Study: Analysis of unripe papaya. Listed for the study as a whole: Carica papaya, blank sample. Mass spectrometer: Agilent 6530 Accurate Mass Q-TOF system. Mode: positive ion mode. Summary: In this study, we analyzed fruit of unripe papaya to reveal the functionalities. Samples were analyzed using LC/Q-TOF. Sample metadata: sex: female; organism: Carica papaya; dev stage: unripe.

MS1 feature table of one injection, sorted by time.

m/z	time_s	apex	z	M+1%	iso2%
139.969	175	1.7e3	-	-	-
99.967	175	1.3e3	-	-	-
139.050	176	1.8e3	-	-	-
190.106	176	1.5e3	-	-	-
326.127	176	1.4e3	-	-	-
207.086	176	1.3e3	-	-	-
136.063	176	2.6e3	-	-	-
229.975	176	2.6e3	-	-	-
260.160	176	2.5e3	-	-	-
152.060	176	2.2e3	-	-	-
246.145	176	2.0e3	-	-	-
113.035	176	1.4e3	-	-	-
259.096	176	1.4e3	-	-	-
200.123	176	1.4e3	-	-	-
142.052	176	1.3e3	-	-	-
84.045	176	2.2e3	-	-	-
304.060	176	1.7e3	-	-	-
428.168	176	2.7e3	-	-	-
277.145	176	1.3e3	-	-	-
200.053	177	2.2e3	-	-	-
446.151	177	1.5e3	-	-	-
175.017	177	1.6e3	-	-	-
694.141	177	1.4e3	-	-	-
331.195	177	1.3e3	-	-	-
233.148	177	1.8e3	-	-	-
133.065	178	1.9e3	-	-	-
152.058	178	1.4e3	-	-	-
124.962	178	1.4e3	-	-	-
100.934	178	1.7e3	-	-	-
98.981	179	2.5e3	-	-	-
109.944	179	1.5e3	-	-	-
307.082	179	1.4e3	-	-	-
284.099	179	1.7e3	-	-	-
247.131	179	1.4e3	-	-	-
159.969	180	1.7e3	-	-	-
176.930	181	2.5e3	-	-	-
156.970	181	1.6e3	-	-	-
130.084	181	1.8e3	-	-	-
70.958	181	1.6e3	-	-	-
176.026	181	1.3e3	-	-	-
